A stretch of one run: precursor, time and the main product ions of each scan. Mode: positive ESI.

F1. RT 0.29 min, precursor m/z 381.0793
       m/z  INTENSITY
    85.030         81
    98.976         67
   127.040         61
   143.020         57
   155.028        107
   158.997         79
   161.028         56
   173.030         80
   175.016         59
   177.007         66
   182.033         66
   189.007         87
   190.023         64
   191.040        148
   200.045        237
   203.052        999
   219.018        111
   381.080        107

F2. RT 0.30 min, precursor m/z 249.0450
       m/z  INTENSITY
    98.976        587
   101.009        489
   110.976        256
   111.004        164
   113.008        288
   119.019        502
   123.005        134
   129.003        999
   131.019        288
   143.018        608
   147.014        718
   149.013        162
   155.019        397
   161.028        342
   171.013        186
   173.029        294
   201.009        151
   219.017        169

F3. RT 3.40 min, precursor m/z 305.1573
       m/z  INTENSITY
    98.977        104
   125.021         55
   131.001         55
   143.034         49
   153.019        999
   154.024        109
   164.986         90
   181.053        101
   201.007         92
   208.976         94
   219.019         86
   222.997         50
   226.987        123
   244.997        143
   259.013         70
   263.008        105
   263.903         90
   305.157        784

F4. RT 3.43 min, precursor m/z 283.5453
       m/z  INTENSITY
   125.023         45
   143.032         55
   153.018        999
   154.022         47
   164.987         49
   177.139         76
   180.981         74
   190.966        140
   193.135         62
   198.991         41
   208.974        190
   219.149         71
   226.985        238
   237.160         70
   244.997        163
   249.163         67
   263.008        113

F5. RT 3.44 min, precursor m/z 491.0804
       m/z  INTENSITY
   153.018        926
   154.022         79
   190.965         58
   205.047         65
   208.974        139
   226.988        108
   244.997        114
   263.005         86
   287.004         40
   355.031         73
   410.840         45
   428.849         42
   491.080        999

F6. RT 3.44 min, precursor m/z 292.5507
       m/z  INTENSITY
   125.024         42
   143.034         49
   153.019        999
   154.023         76
   180.980         52
   190.965        196
   198.988         43
   208.976        280
   226.987        317
   244.997        201
   263.008        170

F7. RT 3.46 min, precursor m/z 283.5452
       m/z  INTENSITY
   143.034         40
   153.020        999
   154.023         74
   162.971         51
   164.986         40
   190.964        103
   193.132         41
   198.990         64
   208.976        228
   219.150         75
   225.093         49
   226.987        239
   244.998        173
   249.160         93
   263.006        139

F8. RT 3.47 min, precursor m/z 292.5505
       m/z  INTENSITY
   143.036         60
   153.019        999
   154.023         57
   164.987         47
   180.980         46
   190.966        152
   201.009         48
   208.977        231
   226.986        254
   244.997        181
   261.030         43
   263.008        123

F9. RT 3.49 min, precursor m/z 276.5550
       m/z  INTENSITY
    84.961         57
   128.987         63
   137.060        147
   153.018        767
   154.023        107
   198.931        253
   208.975         84
   213.923         68
   216.942        266
   217.941         90
   219.019        105
   226.990        106
   234.952        999
   235.952         86
   236.952         67
   252.963        112
   257.971         55
   263.008         73

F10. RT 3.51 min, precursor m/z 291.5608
       m/z  INTENSITY
    98.978         78
   125.026         44
   128.986         53
   137.059        132
   143.035         46
   149.060         42
   153.018        999
   154.026         76
   161.059         48
   164.986         50
   201.005         69
   201.047         49
   208.974        162
   219.017         85
   226.987        123
   237.026         49
   244.997         56
   263.006         98

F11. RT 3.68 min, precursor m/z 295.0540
       m/z  INTENSITY
   143.034         48
   153.019        999
   154.022         70
   190.966         96
   208.976        165
   226.987        195
   244.998        173
   263.007        172

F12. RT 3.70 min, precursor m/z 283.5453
       m/z  INTENSITY
   125.024         43
   143.034         54
   153.018        999
   154.022         85
   164.987         60
   190.966         62
   208.975        134
   226.986        163
   244.998        155
   263.007        151

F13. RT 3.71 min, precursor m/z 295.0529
       m/z  INTENSITY
   143.034         51
   153.019        999
   154.023         82
   164.988         43
   182.996         45
   190.965         83
   208.975        171
   226.987        185
   244.997        176
   263.008        176

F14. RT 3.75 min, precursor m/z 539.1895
       m/z  INTENSITY
   137.060         34
   153.019         78
   175.036        269
   272.099         17
   285.115         18
   446.877         15
   491.179         21
   539.189        999

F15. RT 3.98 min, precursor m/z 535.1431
       m/z  INTENSITY
   137.060         46
   151.039         77
   174.077        120
   181.051         62
   300.177         43
   514.266        108
   515.260         42
   535.141        999

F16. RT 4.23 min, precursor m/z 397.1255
       m/z  INTENSITY
   153.021         46
   193.071         65
   209.048         58
   211.094        999
   212.101         57
   227.059        130
   229.092        321
   230.096         55
   245.069        181
   247.103        178
   249.089         42
   263.079        119
   337.159         62
   355.173         49
   381.176        118
   383.161        129
   397.127         50

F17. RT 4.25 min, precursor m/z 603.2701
       m/z  INTENSITY
   227.060        186
   245.070        419
   246.073         47
   263.080        469
   264.084         50
   415.164        999
   416.168        186

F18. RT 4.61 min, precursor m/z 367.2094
       m/z  INTENSITY
   167.072        102
   181.050        101
   237.079        158
   253.076         90
   255.089        294
   263.062        147
   271.086         88
   273.101        197
   281.073        448
   282.075         78
   299.081        999
   300.084        160
   317.090        714
   318.094        150
   349.249        584
   350.250         96
   365.197        319
   367.210        628

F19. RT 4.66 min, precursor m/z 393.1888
       m/z  INTENSITY
   161.059         52
   167.070         61
   181.049         64
   187.079         49
   191.071         46
   215.029         43
   223.071         49
   241.073         56
   255.100         45
   320.094         64
   375.181        141
   391.218         56
   393.187        999

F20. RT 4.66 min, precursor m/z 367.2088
       m/z  INTENSITY
   107.086        157
   137.060         93
   167.109        131
   175.113        135
   181.049        121
   264.077        128
   281.072        173
   299.080        166
   304.253        100
   307.107         98
   317.087        197
   331.184         93
   331.235        257
   332.239         89
   349.251        999
   350.255        248
   365.193        354
   367.210        661

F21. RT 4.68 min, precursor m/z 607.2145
       m/z  INTENSITY
   137.060         24
   153.058         33
   159.040         30
   359.148         56
   377.100         25
   379.119         26
   380.121         47
   381.127         44
   392.124         71
   395.113         67
   397.126         58
   410.135        550
   411.138        183
   412.150        376
   413.153         74
   577.187         25
   605.195         45
   607.215        999

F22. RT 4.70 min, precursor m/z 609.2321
       m/z  INTENSITY
   137.060         35
   159.042        165
   167.069         51
   189.051         32
   205.048         36
   245.079         20
   380.122         30
   392.124         23
   397.129         73
   398.123         22
   410.134        133
   411.138         69
   412.148        484
   413.154        167
   414.156         48
   607.216        325
   609.231        999

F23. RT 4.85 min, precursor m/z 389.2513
       m/z  INTENSITY
   131.048         83
   137.059         60
   149.059         49
   151.076         64
   162.067         62
   167.071        150
   195.064         43
   207.030         51
   234.065         44
   277.086         76
   290.212         53
   305.081         44
   306.084         52
   311.089         40
   337.069         58
   387.181        120
   387.234        347
   389.251        999

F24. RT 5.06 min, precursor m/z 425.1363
       m/z  INTENSITY
   131.050        483
   133.028        340
   137.059        999
   147.043        465
   149.060        742
   150.067        702
   151.077        444
   165.054        331
   167.071        612
   180.077        287
   181.049        372
   192.011        340
   377.121        451
   386.120        333
   395.126        402
   398.064        340
   413.092        289
   423.234        531

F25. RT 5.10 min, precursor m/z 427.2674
       m/z  INTENSITY
   124.052        170
   131.050        212
   133.029        373
   137.060        594
   147.044        288
   149.061        491
   150.068        352
   151.075        297
   161.059        152
   162.067        252
   181.048        157
   275.059        177
   377.113        290
   386.122        242
   395.128        169
   425.220        150
   425.249        257
   427.268        999

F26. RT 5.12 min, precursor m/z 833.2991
       m/z  INTENSITY
   167.069         13
   175.037        202
   176.042         22
   205.047         62
   395.126         14
   415.132         12
   417.153         11
   429.151         14
   439.135         18
   440.140         17
   441.149         13
   453.154         53
   467.168         11
   635.207         16
   636.216         26
   637.228         26
   831.285        141
   833.299        999

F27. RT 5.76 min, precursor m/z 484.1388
       m/z  INTENSITY
   251.183         52
   314.211        999
   315.215        125
   375.157         52
   428.854         82
   482.245         48

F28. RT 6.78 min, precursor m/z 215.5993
       m/z  INTENSITY
   117.072        102
   129.067         75
   135.045        144
   144.052        182
   145.064        102
   153.058        507
   157.019         93
   157.063        106
   159.118        105
   161.055         85
   162.063        811
   171.067        150
   172.086        178
   181.088        178
   183.117        107
   187.112        999
   197.096        264
   209.131         73

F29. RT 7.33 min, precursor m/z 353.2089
       m/z  INTENSITY
   109.101         47
   229.076         33
   245.071         48
   319.198         57
   337.209        109
   338.205         52
   351.191         45
   353.209        999

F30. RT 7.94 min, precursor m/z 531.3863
       m/z  INTENSITY
   239.127         29
   529.292         37
   529.349        105
   531.385        999

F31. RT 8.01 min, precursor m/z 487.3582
       m/z  INTENSITY
   136.127         37
   201.167         44
   319.225         44
   335.217         41
   337.181         78
   351.213         50
   469.334         49
   485.115         72
   485.322        160
   487.360        999

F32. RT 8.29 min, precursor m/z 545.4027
       m/z  INTENSITY
   283.282         44
   543.324         66
   545.402        999

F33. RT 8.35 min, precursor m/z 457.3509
       m/z  INTENSITY
    95.088         65
   121.100         50
   145.103         63
   421.349         63
   437.342        104
   455.317         59
   455.355        250
   457.350        999

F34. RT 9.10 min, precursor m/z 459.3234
       m/z  INTENSITY
   456.339        119
   457.318        125
   457.354        118
   459.325        999

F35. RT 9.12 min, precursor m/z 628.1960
       m/z  INTENSITY
   149.045         85
   223.064        530
   224.064        112
   225.043        252
   266.999        142
   281.051        172
   285.010        381
   286.010         97
   297.083         96
   299.062        457
   300.062        130
   341.019        106
   355.070        999
   356.071        340
   357.069        186
   359.029        206
   360.029         87
   371.102        240

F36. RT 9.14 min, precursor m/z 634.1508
       m/z  INTENSITY
   223.064        284
   224.065        284
   225.059        238
   287.004        183
   300.062        354
   301.061        233
   319.227        531
   333.206        220
   335.216        184
   355.070        222
   356.072        406
   357.070        612
   358.070        806
   359.062        231
   361.027        218
   631.443        467
   632.458        232
   634.152        999

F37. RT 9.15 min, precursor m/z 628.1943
       m/z  INTENSITY
   223.064        684
   224.064        106
   225.043        254
   267.001        135
   281.051        162
   285.010        426
   286.011         83
   297.083         81
   299.062        454
   300.062        129
   341.019        111
   355.070        999
   356.071        303
   357.067        193
   359.028        213
   371.103        208
   372.098         88
   429.090        101

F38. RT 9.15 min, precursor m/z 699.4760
       m/z  INTENSITY
   115.077         40
   696.485         43
   697.422         64
   697.481         54
   699.479        999

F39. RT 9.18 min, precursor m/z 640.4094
       m/z  INTENSITY
    87.044         81
   339.194         23
   617.408         56
   617.905         49
   618.416         47
   637.147         23
   637.439        280
   638.451        146
   640.412        999

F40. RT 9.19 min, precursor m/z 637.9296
       m/z  INTENSITY
    87.045        583
   115.078        123
   203.128        146
   261.169        204
   319.223        308
   321.237        138
   339.193        308
   341.198        168
   617.403        325
   617.903        219
   618.427        126
   634.429        142
   634.469        165
   635.149        329
   635.429        999
   635.490        212
   636.158        243

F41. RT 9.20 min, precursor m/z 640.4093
       m/z  INTENSITY
    87.044         77
   319.224         44
   321.243         26
   335.215         35
   359.201         35
   475.294         27
   617.400         59
   617.903         45
   637.317         33
   637.391         48
   637.445        222
   638.449        187
   640.411        999

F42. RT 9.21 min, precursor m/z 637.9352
       m/z  INTENSITY
    87.044        763
   319.225        340
   333.216        201
   339.199        220
   341.202        197
   617.411        305
   634.411        269
   635.143        285
   635.428        999
   636.158        183
   636.424        370

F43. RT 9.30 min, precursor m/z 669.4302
       m/z  INTENSITY
    87.044         70
   200.120         19
   203.129         20
   341.195         17
   417.240         27
   646.423         38
   646.928         22
   649.411         17
   666.787         18
   669.432        999

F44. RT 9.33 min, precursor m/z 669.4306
       m/z  INTENSITY
    87.046         74
   184.891         26
   200.122         30
   203.127         26
   646.438         36
   646.929         31
   667.473         27
   669.431        999

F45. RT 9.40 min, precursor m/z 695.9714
       m/z  INTENSITY
    87.046        999
    99.080        243
   145.085        335
   200.123        249
   203.127        292
   417.236        234
   675.450        501
   693.499        243

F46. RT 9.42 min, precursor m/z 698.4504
       m/z  INTENSITY
    87.045        117
   223.063         50
   225.041         20
   226.951         24
   281.053         33
   285.011         36
   299.063         45
   341.023         21
   355.068        102
   356.071         29
   359.030         32
   360.031         20
   371.100         33
   429.089         31
   675.455         39
   675.957         42
   676.460         27
   698.454        999

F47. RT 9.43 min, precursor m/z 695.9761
       m/z  INTENSITY
    87.045        999
   175.135        221
   203.126        227
   675.450        382
   675.935        307

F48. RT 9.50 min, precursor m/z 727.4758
       m/z  INTENSITY
    87.045         87
   203.127         16
   417.249         21
   475.287         15
   704.475         46
   704.961         27
   705.476         28
   724.803         40
   725.151         66
   725.489         65
   725.830         61
   727.475        999

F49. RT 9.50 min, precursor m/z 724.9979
       m/z  INTENSITY
    87.045        999
   203.129        278
   704.473        379
   704.965        238

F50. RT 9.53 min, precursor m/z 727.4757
       m/z  INTENSITY
    81.036         22
    87.046        103
   229.141         21
   261.172         22
   457.282         16
   533.335         21
   704.472         41
   704.969         30
   705.471         19
   724.817         58
   725.150         63
   725.396         16
   725.481         82
   725.831         28
   727.473        999

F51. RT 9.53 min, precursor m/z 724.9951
       m/z  INTENSITY
    87.044        999
   203.128        356
   258.164        176
   359.207        187
   417.240        159
   704.474        332
   704.972        289
   707.475        150
   721.493        156

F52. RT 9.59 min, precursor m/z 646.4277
       m/z  INTENSITY
   643.490         47
   646.428        999

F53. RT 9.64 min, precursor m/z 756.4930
       m/z  INTENSITY
    87.045        110
   145.085         25
   200.126         18
   203.130         25
   733.500         18
   733.990         15
   734.506         25
   756.495        999

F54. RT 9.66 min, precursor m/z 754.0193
       m/z  INTENSITY
    87.046        999
   203.130        661
   229.144        408
   417.243        481
   733.501        430
   734.001        481
   734.498        400

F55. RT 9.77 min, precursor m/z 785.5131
       m/z  INTENSITY
    81.033         23
    87.045        127
    90.977         16
   117.093         16
   158.966         27
   200.122         23
   203.127         40
   341.198         15
   417.246         19
   762.511         41
   765.493         19
   782.195         17
   782.865         18
   783.043         18
   783.178         21
   783.538         28
   783.878         16
   785.515        999

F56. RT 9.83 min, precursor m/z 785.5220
       m/z  INTENSITY
    87.044         55
   145.086         44
   782.854         35
   783.201         44
   783.870         36
   785.520        999

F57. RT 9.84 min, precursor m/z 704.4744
       m/z  INTENSITY
   157.122        143
   158.965         99
   226.953        177
   704.468        999

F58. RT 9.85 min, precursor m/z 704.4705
       m/z  INTENSITY
    87.046         58
   226.951        117
   704.470        999

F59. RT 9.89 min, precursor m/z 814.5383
       m/z  INTENSITY
    81.032         25
    87.046        137
   200.122         59
   216.926         25
   261.167         36
   792.046         33
   812.562         29
   814.537        999

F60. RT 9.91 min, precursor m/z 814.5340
       m/z  INTENSITY
    87.045        103
    88.049         31
   117.087         31
   200.122         45
   203.126         31
   792.533         24
   812.051         29
   814.535        999

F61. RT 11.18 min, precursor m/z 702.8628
       m/z  INTENSITY
    90.980         73
   158.965        291
   226.952        999
   265.968         44
   294.939         92
   298.975         53
   362.927        153
   430.913         42
   699.957         54
   700.797         46

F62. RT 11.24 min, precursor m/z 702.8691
       m/z  INTENSITY
    90.976         84
   158.964        398
   226.951        999
   227.956         48
   294.946         79
   362.930        112
   430.911         56
   699.450         76

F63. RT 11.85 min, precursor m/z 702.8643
       m/z  INTENSITY
    90.978         88
   158.963        207
   226.951        999
   227.953         45
   298.975         42
   362.930         94
   430.913         50

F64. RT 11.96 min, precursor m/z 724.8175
       m/z  INTENSITY
    87.045        198
    90.976         87
   158.965         80
   226.953        189
   261.167         87
   709.821         51
   710.161         62
   724.817        999

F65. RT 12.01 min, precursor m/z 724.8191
       m/z  INTENSITY
    87.048        113
   158.965         75
   200.123         88
   203.128         82
   216.923         78
   226.951        135
   341.194         60
   724.818        999

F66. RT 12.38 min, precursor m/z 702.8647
       m/z  INTENSITY
    90.977         52
   158.965        205
   226.952        999
   294.939         43
   362.925        188
   430.913         75

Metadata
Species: Mus musculus
Mass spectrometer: maXis
Preparation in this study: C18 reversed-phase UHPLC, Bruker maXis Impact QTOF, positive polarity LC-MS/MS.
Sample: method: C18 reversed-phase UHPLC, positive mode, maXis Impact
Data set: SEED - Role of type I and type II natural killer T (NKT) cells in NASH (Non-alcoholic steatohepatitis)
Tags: metabolomics, Non-alcoholic steatohepatitis
MassIVE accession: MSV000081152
